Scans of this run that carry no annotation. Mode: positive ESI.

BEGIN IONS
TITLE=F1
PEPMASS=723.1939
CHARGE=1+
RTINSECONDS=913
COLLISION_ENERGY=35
381.171 100
531.702 8
553.216 16
END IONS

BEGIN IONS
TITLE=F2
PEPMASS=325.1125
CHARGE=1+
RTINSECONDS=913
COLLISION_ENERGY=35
144.906 2
162.951 5
212.102 5
213.168 2
247.154 1
268.131 100
269.137 55
288.995 6
307.162 3
END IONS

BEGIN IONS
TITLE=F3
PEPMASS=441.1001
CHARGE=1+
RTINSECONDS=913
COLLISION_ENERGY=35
163.038 2
194.984 1
196.219 3
197.111 1
287.108 5
306.898 4
323.907 3
324.924 7
335.082 7
343.041 100
361.136 1
365.235 6
381.371 2
387.086 3
393.136 6
395.071 53
396.961 5
404.961 3
422.443 8
423.156 23
END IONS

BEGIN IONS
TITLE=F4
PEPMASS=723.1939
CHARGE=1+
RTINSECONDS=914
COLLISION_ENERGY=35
381.072 100
382.346 23
383.135 98
532.820 26
544.854 13
703.354 22
END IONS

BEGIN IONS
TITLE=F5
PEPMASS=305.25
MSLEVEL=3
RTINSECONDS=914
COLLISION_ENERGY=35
185.114 3
215.335 3
243.396 3
245.117 100
246.197 3
275.075 1
286.974 2
END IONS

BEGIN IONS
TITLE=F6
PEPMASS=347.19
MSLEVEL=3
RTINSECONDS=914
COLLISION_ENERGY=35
185.112 25
201.189 37
203.020 82
308.692 57
317.049 100
329.261 27
END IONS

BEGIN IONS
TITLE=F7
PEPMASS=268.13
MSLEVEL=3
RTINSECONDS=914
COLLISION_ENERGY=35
165.967 4
183.205 2
212.043 100
252.395 2
END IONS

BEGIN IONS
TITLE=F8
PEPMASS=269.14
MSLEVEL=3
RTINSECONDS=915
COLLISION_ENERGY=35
212.076 21
213.052 100
241.307 2
253.214 4
END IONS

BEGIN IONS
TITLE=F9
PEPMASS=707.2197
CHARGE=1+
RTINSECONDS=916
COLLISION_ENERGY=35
365.163 100
366.197 67
519.083 2
END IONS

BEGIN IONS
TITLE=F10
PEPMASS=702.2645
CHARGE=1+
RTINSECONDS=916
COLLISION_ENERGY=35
390.299 31
644.170 46
684.452 100
END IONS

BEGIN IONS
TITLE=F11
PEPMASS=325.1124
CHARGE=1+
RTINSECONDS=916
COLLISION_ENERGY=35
162.972 7
183.991 1
212.231 3
212.999 3
246.872 1
268.142 100
269.243 76
271.161 4
279.026 1
288.992 9
307.072 5
316.208 1
END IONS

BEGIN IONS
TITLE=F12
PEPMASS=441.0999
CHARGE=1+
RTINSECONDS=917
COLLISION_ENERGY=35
163.056 6
260.806 4
273.004 2
279.052 2
324.708 9
334.951 7
343.037 100
365.125 2
367.434 8
381.005 5
383.271 3
395.008 21
405.138 2
421.012 2
423.040 13
END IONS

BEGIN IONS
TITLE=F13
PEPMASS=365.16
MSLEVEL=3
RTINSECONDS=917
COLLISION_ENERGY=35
185.093 23
203.079 16
203.803 1
246.050 9
305.170 100
306.100 9
317.165 6
335.007 4
347.250 61
348.243 22
END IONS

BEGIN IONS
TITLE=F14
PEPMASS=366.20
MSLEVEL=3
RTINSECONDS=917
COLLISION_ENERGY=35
184.936 33
203.247 7
246.273 8
305.302 61
306.237 100
348.354 37
END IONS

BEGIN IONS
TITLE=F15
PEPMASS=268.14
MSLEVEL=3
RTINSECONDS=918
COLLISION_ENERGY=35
212.119 100
213.170 1
252.152 9
END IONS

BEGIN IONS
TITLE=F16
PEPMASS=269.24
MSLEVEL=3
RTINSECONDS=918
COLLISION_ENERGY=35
120.974 3
128.163 11
159.224 2
184.039 2
212.106 28
213.066 100
253.336 2
END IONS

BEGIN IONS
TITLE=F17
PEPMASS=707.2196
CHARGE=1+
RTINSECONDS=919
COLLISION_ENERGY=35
324.143 2
365.187 85
366.234 100
491.800 1
648.129 3
659.110 1
END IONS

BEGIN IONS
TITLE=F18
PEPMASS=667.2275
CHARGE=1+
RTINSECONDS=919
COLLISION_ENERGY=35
324.958 69
333.079 9
486.748 11
648.873 100
END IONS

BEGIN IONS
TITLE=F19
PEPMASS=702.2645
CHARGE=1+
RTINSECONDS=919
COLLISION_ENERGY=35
541.159 100
END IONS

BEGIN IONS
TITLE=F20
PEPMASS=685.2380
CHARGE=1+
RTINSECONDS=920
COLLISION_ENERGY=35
478.178 12
489.149 19
507.353 20
524.881 30
588.983 100
668.462 13
END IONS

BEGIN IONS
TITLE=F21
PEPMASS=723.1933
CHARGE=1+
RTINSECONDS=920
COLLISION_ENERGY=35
351.975 32
382.100 19
533.127 100
627.014 25
706.604 73
END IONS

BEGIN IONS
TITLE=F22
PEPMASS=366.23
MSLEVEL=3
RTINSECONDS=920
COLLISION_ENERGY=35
204.142 23
305.413 40
306.273 100
347.835 29
END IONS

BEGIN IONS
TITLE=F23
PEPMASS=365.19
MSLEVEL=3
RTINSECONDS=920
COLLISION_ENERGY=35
184.953 4
202.983 17
204.127 12
245.099 6
268.922 7
305.133 90
306.180 50
317.155 5
347.199 100
348.153 53
END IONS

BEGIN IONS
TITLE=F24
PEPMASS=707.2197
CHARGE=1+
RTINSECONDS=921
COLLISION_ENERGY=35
365.170 94
366.247 100
537.160 3
END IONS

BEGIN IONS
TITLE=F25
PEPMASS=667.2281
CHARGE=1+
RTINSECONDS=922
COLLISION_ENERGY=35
241.183 4
323.678 4
324.858 23
342.823 8
448.297 3
468.992 5
486.755 100
505.244 8
613.070 5
648.883 89
END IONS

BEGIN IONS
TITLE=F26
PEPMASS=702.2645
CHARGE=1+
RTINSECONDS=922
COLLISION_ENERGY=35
379.305 60
396.996 90
686.018 100
END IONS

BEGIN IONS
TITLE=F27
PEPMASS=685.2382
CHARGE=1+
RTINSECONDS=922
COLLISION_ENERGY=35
208.815 22
274.950 4
285.159 9
327.174 7
342.822 27
344.089 25
344.885 23
436.140 23
487.179 13
495.049 33
506.400 5
544.852 16
566.380 9
589.254 100
650.915 18
668.836 35
END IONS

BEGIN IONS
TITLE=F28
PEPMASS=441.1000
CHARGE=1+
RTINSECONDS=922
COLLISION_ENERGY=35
180.786 2
211.960 4
261.138 3
273.029 2
278.990 2
285.007 3
289.141 4
302.764 3
324.984 20
333.697 2
342.983 100
345.218 2
364.983 1
367.446 9
378.888 10
381.371 3
383.441 2
395.046 64
397.255 1
422.944 18
426.329 6
END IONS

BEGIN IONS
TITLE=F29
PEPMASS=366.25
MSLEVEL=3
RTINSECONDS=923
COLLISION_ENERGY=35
185.043 4
202.980 8
203.877 31
305.278 4
306.115 100
348.078 74
END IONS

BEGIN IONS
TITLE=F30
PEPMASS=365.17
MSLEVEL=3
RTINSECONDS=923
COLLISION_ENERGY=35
114.226 5
203.117 27
245.365 5
246.190 9
305.161 100
306.237 71
347.292 100
348.425 49
END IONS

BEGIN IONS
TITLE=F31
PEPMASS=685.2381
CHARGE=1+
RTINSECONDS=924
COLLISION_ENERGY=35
288.731 5
306.779 8
324.965 89
343.079 32
468.118 15
487.039 100
504.955 84
648.982 33
666.839 65
667.499 40
END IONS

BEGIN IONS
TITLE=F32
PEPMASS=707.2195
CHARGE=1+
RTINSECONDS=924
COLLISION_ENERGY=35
365.138 100
END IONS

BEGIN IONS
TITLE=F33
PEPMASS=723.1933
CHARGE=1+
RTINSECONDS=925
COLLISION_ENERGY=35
325.494 3
365.167 7
381.267 100
END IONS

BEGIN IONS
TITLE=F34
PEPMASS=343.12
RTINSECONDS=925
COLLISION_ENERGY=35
162.814 14
180.837 6
324.345 15
325.011 100
END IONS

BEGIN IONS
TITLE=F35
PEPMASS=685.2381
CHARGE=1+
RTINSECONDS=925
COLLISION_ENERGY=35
343.857 39
488.436 100
494.111 59
589.269 89
669.158 53
END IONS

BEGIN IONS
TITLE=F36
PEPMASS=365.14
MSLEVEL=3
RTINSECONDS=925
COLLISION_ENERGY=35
185.051 6
203.055 16
245.114 6
275.072 2
287.310 1
305.156 100
335.026 1
347.158 90
END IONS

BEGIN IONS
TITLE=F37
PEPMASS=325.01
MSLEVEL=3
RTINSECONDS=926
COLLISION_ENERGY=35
89.283 38
145.015 40
162.944 93
178.667 20
271.066 100
END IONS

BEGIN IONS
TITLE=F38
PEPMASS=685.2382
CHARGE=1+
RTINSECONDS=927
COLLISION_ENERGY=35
281.287 2
324.894 36
342.947 54
356.185 3
428.726 1
438.493 2
450.728 3
468.802 3
486.934 25
504.768 18
505.458 10
522.156 5
648.938 39
649.655 3
651.136 3
666.407 15
667.162 100
END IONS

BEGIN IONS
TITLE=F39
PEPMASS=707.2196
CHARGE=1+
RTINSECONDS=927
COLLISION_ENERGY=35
365.183 100
END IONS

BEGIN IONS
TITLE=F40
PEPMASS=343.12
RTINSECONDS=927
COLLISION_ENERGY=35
162.963 17
180.870 7
271.069 2
283.260 1
288.913 2
298.242 1
306.714 5
309.213 2
324.373 24
324.974 100
END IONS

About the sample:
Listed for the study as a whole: food metagenome, blank sample
MS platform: LTQ-FT (Thermo Fisher Scientific)
Sample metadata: organism: food metagenome; food: Liquid milk
Project: Untargeted metabolome analysis of foods using LC-MS (1)
